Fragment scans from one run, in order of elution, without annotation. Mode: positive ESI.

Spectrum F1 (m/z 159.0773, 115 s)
{"ions": [[76.908, 5], [89.017, 6], [105.056, 11], [106.046, 9], [115.036, 62], [116.033, 10], [117.039, 64], [118.046, 14], [130.049, 96], [131.056, 15], [132.065, 100], [133.069, 17], [136.936, 5], [140.032, 8], [142.049, 44], [143.053, 7], [144.042, 9], [159.076, 24]]}

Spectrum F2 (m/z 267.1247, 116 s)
{"ions": [[84.025, 4], [84.060, 4], [92.039, 3], [98.041, 6], [103.035, 6], [110.055, 6], [120.064, 100], [121.067, 11], [122.012, 5], [125.056, 4], [132.064, 4], [144.062, 3], [146.044, 7], [154.056, 5], [166.074, 21], [183.135, 11], [188.057, 8], [211.130, 10]]}

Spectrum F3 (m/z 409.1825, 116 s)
{"ions": [[84.024, 4], [102.037, 1], [118.052, 2], [120.064, 1], [129.086, 2], [130.048, 3], [132.063, 3], [143.056, 2], [144.066, 8], [146.044, 25], [147.045, 3], [159.078, 6], [170.047, 2], [188.058, 100], [189.059, 10], [205.085, 12], [206.091, 2], [212.077, 1]]}

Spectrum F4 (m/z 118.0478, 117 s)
{"ions": [[77.018, 9], [89.018, 30], [90.027, 20], [91.035, 100], [92.038, 5], [95.030, 4], [96.024, 3], [103.038, 6], [105.030, 3], [113.948, 3], [115.039, 2], [116.037, 8], [118.047, 52]]}

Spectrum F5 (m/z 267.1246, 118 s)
{"ions": [[84.061, 8], [85.068, 2], [91.034, 3], [93.048, 2], [103.034, 7], [116.056, 3], [120.064, 100], [121.068, 4], [142.050, 3], [144.067, 2], [146.045, 10], [147.046, 3], [159.080, 3], [166.073, 11], [167.076, 5], [188.058, 4], [211.134, 5], [224.096, 3]]}

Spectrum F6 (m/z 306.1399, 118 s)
{"ions": [[84.060, 13], [91.034, 7], [98.040, 16], [104.034, 15], [112.068, 7], [120.063, 13], [129.086, 50], [133.015, 10], [146.047, 9], [172.096, 8], [175.073, 9], [188.057, 8], [200.094, 17], [217.121, 40], [218.122, 7], [245.119, 100], [246.122, 11], [304.169, 18]]}

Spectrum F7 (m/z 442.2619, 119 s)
{"ions": [[84.062, 11], [86.076, 17], [126.035, 4], [127.069, 5], [129.084, 8], [133.046, 10], [141.090, 7], [183.134, 5], [185.156, 12], [187.134, 4], [188.057, 6], [212.094, 4], [212.112, 5], [213.073, 21], [223.136, 4], [227.092, 5], [230.101, 100], [231.103, 13]]}

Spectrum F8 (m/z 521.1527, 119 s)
{"ions": [[84.022, 10], [129.087, 7], [130.033, 10], [146.011, 100], [147.014, 7], [148.042, 10], [188.056, 17], [195.065, 7], [197.115, 6], [215.128, 13], [217.054, 50], [241.072, 16], [245.047, 34], [247.043, 6], [259.082, 19], [263.181, 8], [325.141, 7], [341.212, 6]]}

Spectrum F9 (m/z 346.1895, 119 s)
{"ions": [[84.061, 16], [86.076, 39], [101.053, 12], [102.037, 17], [110.053, 26], [116.054, 28], [118.070, 13], [129.085, 25], [147.099, 23], [157.082, 39], [171.061, 20], [173.115, 20], [183.098, 84], [189.078, 15], [201.112, 100], [205.086, 35], [217.071, 16], [229.109, 16]]}

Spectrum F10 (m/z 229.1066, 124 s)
{"ions": [[77.020, 3], [84.024, 58], [84.060, 5], [85.021, 5], [86.077, 100], [87.080, 10], [95.038, 4], [108.041, 3], [110.080, 4], [113.089, 5], [116.054, 79], [118.924, 4], [138.074, 11], [139.985, 3], [141.085, 5], [181.083, 7], [183.098, 13], [227.127, 4]]}

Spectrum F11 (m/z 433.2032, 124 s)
{"ions": [[84.061, 5], [86.041, 3], [104.040, 3], [110.054, 6], [139.067, 3], [141.050, 4], [144.063, 6], [146.043, 18], [159.080, 5], [171.059, 5], [185.078, 3], [185.152, 3], [188.058, 100], [189.063, 22], [205.085, 10], [207.105, 3], [262.059, 3], [287.032, 3]]}

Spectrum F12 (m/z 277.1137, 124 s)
{"ions": [[84.060, 14], [86.077, 13], [91.036, 26], [100.004, 65], [107.029, 20], [110.054, 16], [112.005, 53], [120.062, 68], [127.103, 11], [129.086, 28], [130.016, 39], [146.009, 25], [158.013, 100], [166.072, 22], [182.107, 11], [186.114, 17], [204.012, 11], [209.086, 12]]}

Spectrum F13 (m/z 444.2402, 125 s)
{"ions": [[84.065, 8], [86.077, 49], [129.085, 12], [130.031, 6], [133.046, 27], [147.064, 19], [157.085, 6], [173.113, 17], [185.151, 7], [213.075, 48], [215.127, 6], [227.086, 6], [230.102, 100], [231.104, 12], [238.066, 6], [244.118, 52], [245.121, 10], [312.164, 7]]}

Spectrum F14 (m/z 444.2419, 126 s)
{"ions": [[86.077, 18], [115.068, 6], [129.086, 6], [130.032, 9], [133.043, 13], [136.059, 6], [147.060, 61], [173.114, 20], [174.119, 6], [185.078, 5], [185.151, 15], [213.074, 35], [227.095, 16], [230.102, 67], [231.101, 15], [244.118, 100], [245.123, 15], [246.128, 5]]}

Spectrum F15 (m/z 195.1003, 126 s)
{"ions": [[77.012, 5], [82.045, 5], [98.042, 100], [100.056, 6], [107.030, 37], [112.046, 6], [119.053, 7], [123.076, 7], [125.062, 7], [131.047, 6], [133.057, 6], [134.052, 7], [135.030, 20], [136.030, 9], [138.034, 5], [151.018, 6], [154.058, 6], [195.100, 57]]}

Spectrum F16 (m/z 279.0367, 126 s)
{"ions": [[84.060, 8], [100.004, 37], [103.034, 8], [107.030, 10], [109.086, 6], [110.053, 10], [112.004, 63], [120.063, 88], [121.071, 17], [130.015, 46], [130.046, 7], [147.077, 8], [158.011, 100], [166.072, 23], [172.059, 8], [174.033, 7], [191.100, 7], [223.094, 8]]}

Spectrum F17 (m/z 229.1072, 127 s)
{"ions": [[84.024, 100], [84.061, 5], [85.029, 5], [86.077, 91], [87.079, 10], [93.024, 3], [98.042, 3], [110.053, 8], [116.053, 96], [117.059, 9], [118.069, 8], [127.985, 3], [129.082, 3], [138.078, 3], [161.005, 4], [181.124, 3], [183.102, 13], [184.101, 3]]}

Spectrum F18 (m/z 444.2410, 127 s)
{"ions": [[86.077, 22], [128.091, 4], [129.088, 6], [130.035, 13], [133.043, 6], [147.061, 50], [148.057, 4], [173.115, 37], [185.151, 7], [187.059, 4], [187.097, 4], [195.104, 3], [213.075, 12], [227.094, 16], [230.102, 46], [231.106, 4], [244.118, 100], [245.121, 11]]}

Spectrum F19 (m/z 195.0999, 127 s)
{"ions": [[79.032, 5], [82.912, 6], [84.941, 5], [98.041, 100], [99.044, 22], [107.031, 39], [107.959, 7], [108.036, 6], [121.970, 5], [135.030, 24], [138.935, 6], [153.085, 7], [154.068, 6], [161.034, 5], [164.103, 6], [183.096, 6], [188.111, 6], [195.102, 74]]}

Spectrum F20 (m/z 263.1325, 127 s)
{"ions": [[84.024, 16], [84.060, 14], [86.076, 100], [94.050, 5], [124.852, 4], [129.086, 7], [130.085, 4], [133.017, 12], [139.036, 5], [150.047, 12], [157.076, 5], [157.098, 5], [157.114, 11], [167.070, 15], [173.046, 4], [195.066, 24], [198.096, 6], [261.113, 8]]}

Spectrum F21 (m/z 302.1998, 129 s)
{"ions": [[84.026, 16], [84.061, 11], [85.008, 7], [86.077, 100], [87.080, 20], [99.032, 8], [108.026, 8], [110.051, 19], [113.054, 23], [116.051, 8], [120.063, 10], [143.064, 11], [162.087, 8], [171.064, 19], [180.029, 8], [189.154, 7], [213.109, 7], [283.073, 8]]}

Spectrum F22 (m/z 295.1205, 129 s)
{"ions": [[84.025, 11], [84.061, 13], [86.076, 12], [102.037, 11], [103.036, 9], [107.039, 7], [110.052, 15], [120.064, 100], [129.086, 10], [130.069, 7], [136.061, 9], [138.045, 6], [166.072, 25], [173.113, 11], [182.112, 12], [202.072, 8], [231.100, 14], [255.098, 7]]}

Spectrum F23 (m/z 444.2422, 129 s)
{"ions": [[84.026, 6], [84.062, 2], [86.077, 17], [87.034, 3], [110.053, 2], [129.085, 4], [130.034, 17], [131.037, 2], [147.061, 53], [148.062, 4], [173.114, 28], [201.109, 4], [213.079, 4], [227.091, 19], [228.097, 2], [230.103, 12], [244.119, 100], [245.122, 15]]}

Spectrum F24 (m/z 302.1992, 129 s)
{"ions": [[84.060, 23], [86.041, 21], [86.077, 100], [110.051, 27], [113.053, 17], [115.073, 12], [129.087, 12], [136.058, 14], [143.103, 13], [147.099, 11], [155.066, 15], [189.111, 14], [199.169, 16], [202.064, 13], [245.115, 12], [259.132, 12], [268.117, 11], [294.119, 13]]}

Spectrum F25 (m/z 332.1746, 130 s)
{"ions": [[84.024, 52], [84.061, 37], [86.078, 100], [102.036, 34], [110.053, 18], [130.071, 50], [132.084, 17], [136.059, 22], [144.060, 18], [153.057, 26], [159.077, 60], [170.045, 16], [171.063, 16], [173.080, 61], [185.149, 25], [187.098, 18], [198.121, 18], [217.111, 40]]}

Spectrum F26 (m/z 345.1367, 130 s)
{"ions": [[84.024, 15], [84.061, 22], [86.077, 34], [110.054, 33], [119.033, 13], [129.086, 29], [130.048, 22], [136.059, 100], [147.099, 12], [153.050, 10], [155.067, 16], [155.105, 11], [157.082, 38], [165.037, 12], [173.114, 25], [205.089, 13], [284.129, 28], [343.184, 16]]}

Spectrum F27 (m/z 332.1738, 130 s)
{"ions": [[84.025, 67], [84.061, 47], [86.077, 100], [102.038, 29], [110.054, 30], [116.053, 20], [130.072, 58], [132.085, 21], [173.078, 94], [174.089, 24], [175.076, 23], [183.132, 22], [187.134, 23], [201.108, 19], [207.136, 19], [215.130, 20], [217.106, 62], [243.128, 21]]}

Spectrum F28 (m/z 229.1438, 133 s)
{"ions": [[84.025, 41], [84.060, 8], [85.027, 2], [86.076, 88], [87.081, 2], [95.041, 2], [98.045, 2], [110.049, 2], [113.018, 2], [116.053, 100], [117.061, 2], [118.062, 2], [129.086, 3], [138.076, 3], [145.916, 2], [152.062, 2], [174.125, 2], [183.094, 4]]}

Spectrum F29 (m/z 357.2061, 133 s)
{"ions": [[83.040, 23], [84.026, 21], [84.061, 62], [86.077, 57], [87.080, 19], [110.053, 53], [112.069, 33], [122.053, 27], [127.069, 64], [129.088, 71], [143.102, 20], [145.044, 20], [147.098, 24], [155.065, 100], [166.072, 20], [231.116, 33], [254.158, 21], [257.067, 26]]}

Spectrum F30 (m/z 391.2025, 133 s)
{"ions": [[84.023, 8], [86.040, 20], [86.076, 31], [110.051, 8], [120.064, 10], [132.085, 8], [164.093, 30], [180.088, 9], [189.075, 35], [198.100, 8], [212.118, 16], [216.114, 13], [230.126, 100], [231.131, 13], [307.156, 28], [308.166, 8], [309.174, 47], [355.185, 15]]}

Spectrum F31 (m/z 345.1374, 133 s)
{"ions": [[84.026, 12], [84.061, 18], [86.076, 19], [110.053, 27], [116.058, 7], [119.032, 7], [120.064, 6], [129.084, 25], [130.051, 9], [130.069, 7], [136.060, 100], [137.061, 9], [153.052, 9], [155.067, 9], [157.085, 17], [170.045, 7], [239.105, 7], [284.125, 18]]}

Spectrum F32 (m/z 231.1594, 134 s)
{"ions": [[81.021, 3], [82.045, 3], [84.025, 26], [84.061, 11], [86.077, 100], [87.082, 6], [105.057, 2], [110.051, 4], [116.053, 100], [117.057, 7], [129.087, 4], [130.048, 5], [130.069, 4], [132.084, 7], [138.079, 3], [159.074, 3], [183.102, 8], [200.096, 2]]}

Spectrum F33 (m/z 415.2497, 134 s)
{"ions": [[84.061, 70], [86.078, 100], [102.035, 24], [110.055, 83], [112.069, 31], [120.063, 24], [127.072, 34], [129.047, 23], [129.087, 93], [136.064, 28], [141.084, 48], [146.014, 30], [157.092, 31], [181.123, 25], [186.113, 29], [197.118, 24], [203.090, 71], [227.091, 43]]}

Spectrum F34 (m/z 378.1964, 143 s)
{"ions": [[84.060, 9], [86.077, 12], [91.034, 6], [110.053, 15], [116.053, 23], [120.064, 8], [127.070, 5], [129.085, 10], [136.060, 100], [137.062, 11], [156.063, 3], [157.082, 5], [173.077, 3], [176.068, 5], [190.111, 4], [221.093, 12], [235.133, 18], [249.087, 7]]}

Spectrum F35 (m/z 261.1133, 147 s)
{"ions": [[84.060, 7], [91.034, 6], [98.041, 27], [103.036, 15], [107.031, 81], [108.034, 7], [113.054, 9], [116.053, 18], [119.033, 11], [120.064, 90], [136.059, 100], [137.063, 7], [146.045, 6], [147.029, 7], [154.059, 26], [155.067, 22], [188.094, 8], [261.115, 17]]}

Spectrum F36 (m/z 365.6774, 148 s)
{"ions": [[84.025, 29], [84.061, 61], [86.076, 100], [110.054, 42], [113.052, 24], [115.068, 32], [116.053, 25], [120.063, 94], [129.086, 49], [130.071, 31], [136.059, 36], [147.098, 31], [167.067, 74], [187.090, 28], [217.122, 55], [226.140, 28], [244.156, 90], [245.156, 34]]}

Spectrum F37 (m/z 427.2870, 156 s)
{"ions": [[86.076, 17], [110.052, 3], [116.054, 3], [120.064, 3], [129.085, 3], [136.058, 3], [169.120, 7], [183.135, 4], [185.152, 16], [211.131, 3], [213.148, 4], [215.128, 100], [216.130, 10], [217.125, 3], [229.143, 14], [230.147, 2], [358.166, 3], [369.182, 2]]}

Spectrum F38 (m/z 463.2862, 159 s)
{"ions": [[84.061, 14], [86.077, 76], [102.036, 16], [110.053, 14], [118.069, 37], [129.086, 39], [157.084, 25], [197.117, 13], [198.112, 17], [226.107, 100], [229.144, 57], [230.148, 12], [231.156, 20], [243.133, 12], [263.131, 18], [339.196, 38], [340.199, 15], [453.276, 19]]}

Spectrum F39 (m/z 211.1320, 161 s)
{"ions": [[82.043, 6], [86.077, 64], [97.046, 7], [98.041, 69], [114.072, 22], [120.062, 11], [125.055, 6], [127.071, 7], [138.112, 68], [139.116, 10], [153.049, 14], [154.059, 98], [155.062, 11], [155.140, 30], [166.108, 10], [183.135, 54], [194.105, 9], [211.133, 100]]}

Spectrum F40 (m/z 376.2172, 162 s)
{"ions": [[84.063, 5], [86.076, 32], [103.038, 4], [110.053, 17], [116.052, 4], [120.064, 70], [121.067, 7], [167.067, 6], [183.137, 26], [184.138, 6], [185.154, 4], [211.133, 4], [217.123, 15], [223.146, 10], [229.144, 100], [230.147, 13], [251.137, 9], [263.130, 9]]}

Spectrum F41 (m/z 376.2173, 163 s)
{"ions": [[86.077, 27], [87.080, 4], [103.035, 4], [104.033, 3], [116.052, 4], [120.064, 60], [121.067, 4], [132.086, 7], [146.044, 4], [183.135, 13], [185.151, 8], [217.121, 18], [229.144, 100], [230.146, 11], [245.119, 7], [251.145, 4], [263.132, 4], [376.219, 5]]}

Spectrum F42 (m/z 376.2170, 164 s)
{"ions": [[84.025, 6], [84.061, 3], [86.077, 21], [87.080, 4], [103.036, 9], [104.036, 3], [110.053, 4], [120.064, 68], [121.067, 6], [183.136, 12], [184.143, 3], [185.152, 9], [188.061, 5], [217.121, 14], [218.119, 4], [229.144, 100], [230.147, 11], [245.112, 4]]}

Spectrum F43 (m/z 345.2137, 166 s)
{"ions": [[86.077, 19], [110.053, 78], [116.054, 24], [138.048, 6], [166.047, 6], [178.120, 17], [183.136, 6], [206.115, 5], [211.130, 6], [223.144, 78], [224.148, 6], [229.142, 29], [234.113, 13], [251.140, 100], [252.143, 8], [261.126, 6], [279.136, 6], [330.184, 6]]}

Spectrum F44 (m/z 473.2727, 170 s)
{"ions": [[86.076, 10], [104.035, 3], [110.054, 7], [116.054, 3], [120.063, 14], [126.044, 2], [132.083, 2], [183.137, 14], [201.110, 3], [217.122, 39], [218.125, 5], [229.144, 100], [230.147, 14], [245.119, 12], [246.119, 4], [263.133, 4], [376.222, 3], [473.271, 5]]}

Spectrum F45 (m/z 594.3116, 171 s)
{"ions": [[86.076, 16], [120.063, 8], [184.091, 5], [217.123, 7], [229.144, 10], [245.103, 100], [246.108, 12], [279.160, 8], [297.175, 6], [317.141, 10], [342.175, 21], [343.173, 9], [355.154, 5], [455.265, 19], [456.259, 6], [472.291, 7], [583.323, 34], [584.325, 16]]}

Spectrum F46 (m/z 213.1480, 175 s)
{"ions": [[84.061, 26], [84.941, 14], [86.078, 49], [87.080, 15], [98.078, 9], [100.058, 31], [112.057, 13], [114.073, 22], [138.042, 12], [139.118, 10], [140.127, 100], [141.128, 13], [145.038, 11], [157.086, 9], [168.125, 44], [183.135, 9], [185.149, 30], [213.149, 52]]}

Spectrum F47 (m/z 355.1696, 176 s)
{"ions": [[120.063, 46], [171.134, 45], [199.140, 19], [263.096, 25], [297.097, 19], [297.135, 100], [300.078, 29], [305.149, 43], [311.127, 20], [318.111, 21], [320.137, 51], [342.186, 25], [345.670, 25], [346.667, 39], [347.164, 56], [351.145, 21]]}

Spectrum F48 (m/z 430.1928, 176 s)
{"ions": [[84.023, 7], [86.076, 17], [169.120, 5], [199.168, 12], [270.120, 14], [287.151, 10], [296.154, 5], [310.153, 28], [316.139, 18], [317.127, 6], [365.172, 8], [372.152, 9], [380.656, 100], [381.158, 47], [382.657, 7], [407.191, 12], [423.191, 7], [430.190, 45]]}

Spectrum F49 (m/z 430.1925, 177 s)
{"ions": [[86.076, 19], [158.120, 6], [188.058, 7], [199.162, 11], [244.115, 7], [261.117, 10], [270.120, 8], [287.145, 15], [310.152, 46], [316.136, 17], [371.650, 9], [380.657, 100], [381.159, 35], [381.659, 14], [407.192, 15], [407.687, 10], [423.189, 10], [430.192, 50]]}

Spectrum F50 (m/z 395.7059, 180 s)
{"ions": [[86.078, 47], [120.066, 100], [121.067, 35], [127.067, 29], [136.060, 85], [155.068, 99], [217.122, 51], [229.149, 40], [233.117, 35], [245.119, 58], [261.114, 41], [273.115, 23], [290.139, 19], [310.151, 18], [318.132, 23], [371.208, 28], [383.239, 18], [390.179, 25]]}

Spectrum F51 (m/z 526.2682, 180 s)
{"ions": [[127.069, 17], [155.066, 27], [171.133, 11], [183.136, 18], [216.115, 10], [217.120, 11], [229.144, 100], [230.145, 18], [245.115, 18], [302.143, 10], [313.143, 12], [341.141, 11], [343.160, 24], [353.143, 17], [371.155, 16], [376.681, 12], [399.200, 20], [425.210, 16]]}

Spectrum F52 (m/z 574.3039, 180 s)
{"ions": [[86.077, 46], [110.053, 32], [116.054, 100], [120.063, 23], [129.087, 55], [156.063, 32], [183.137, 35], [187.094, 57], [211.131, 20], [217.117, 22], [219.137, 20], [251.141, 36], [326.201, 36], [342.176, 21], [359.200, 24], [501.750, 20], [523.240, 18], [563.288, 22]]}

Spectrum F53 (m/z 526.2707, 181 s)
{"ions": [[86.076, 12], [120.063, 14], [127.072, 15], [155.067, 35], [169.120, 12], [171.134, 22], [217.124, 37], [229.144, 100], [245.117, 27], [313.146, 18], [341.143, 28], [342.146, 16], [343.158, 12], [361.167, 21], [371.154, 16], [383.223, 26], [399.200, 30], [425.204, 13]]}

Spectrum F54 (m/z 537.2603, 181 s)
{"ions": [[84.061, 38], [110.053, 41], [120.063, 63], [123.059, 33], [136.060, 76], [197.116, 54], [198.099, 56], [201.112, 43], [216.111, 44], [217.121, 56], [229.144, 59], [244.083, 43], [263.135, 42], [298.123, 34], [313.137, 39], [343.154, 47], [361.167, 100], [510.248, 38]]}

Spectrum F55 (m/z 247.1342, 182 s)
{"ions": [[80.030, 5], [91.034, 19], [98.032, 4], [103.036, 16], [113.015, 10], [120.064, 100], [129.052, 5], [141.086, 5], [142.062, 5], [143.147, 4], [154.054, 7], [164.070, 6], [169.118, 7], [174.114, 58], [184.099, 6], [197.112, 5], [206.888, 4], [245.106, 4]]}

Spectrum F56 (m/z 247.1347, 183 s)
{"ions": [[84.022, 5], [85.023, 5], [86.044, 5], [88.935, 5], [98.040, 12], [105.015, 5], [105.051, 12], [113.017, 9], [120.064, 100], [121.067, 13], [128.955, 5], [138.067, 5], [154.057, 9], [174.114, 38], [184.103, 10], [198.120, 6], [205.092, 5], [247.134, 7]]}

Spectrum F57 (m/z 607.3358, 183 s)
{"ions": [[86.077, 9], [120.063, 9], [133.044, 9], [136.058, 17], [155.066, 9], [183.137, 6], [185.154, 21], [213.074, 10], [213.147, 23], [217.121, 6], [230.103, 100], [231.105, 11], [245.115, 6], [261.114, 8], [337.219, 24], [365.211, 18], [399.195, 13], [594.327, 11]]}

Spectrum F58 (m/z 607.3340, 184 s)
{"ions": [[86.076, 10], [136.060, 13], [155.067, 8], [183.135, 9], [185.152, 12], [213.075, 12], [213.148, 12], [217.122, 6], [230.103, 100], [231.106, 10], [245.118, 8], [252.125, 9], [337.218, 22], [338.217, 7], [358.202, 6], [365.213, 11], [399.196, 5], [594.323, 6]]}

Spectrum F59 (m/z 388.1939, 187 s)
{"ions": [[118.068, 23], [120.063, 39], [171.134, 77], [172.142, 16], [177.089, 28], [300.091, 27], [305.154, 18], [311.130, 38], [314.156, 22], [321.142, 19], [345.664, 25], [347.172, 43], [359.664, 40], [361.660, 26], [368.665, 100], [369.160, 29], [369.665, 23], [385.160, 16]]}

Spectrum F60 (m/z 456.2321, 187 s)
{"ions": [[86.077, 9], [136.060, 100], [137.062, 18], [141.087, 4], [169.084, 4], [183.100, 5], [217.121, 7], [227.093, 6], [229.145, 12], [235.133, 46], [236.137, 5], [245.120, 7], [247.132, 5], [325.669, 6], [383.224, 5], [384.231, 4], [405.207, 7], [439.194, 14]]}

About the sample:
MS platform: maXis
Sample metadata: medium: reinforced clostridial medium with bile salts; method: polar C18 reverse phase, positive ESI, maXis Q-ToF; run type: medium control; extract: methanol; strain: Propionibacterium acnes HL027PA1; time: 72 h anaerobic incubation
Dataset: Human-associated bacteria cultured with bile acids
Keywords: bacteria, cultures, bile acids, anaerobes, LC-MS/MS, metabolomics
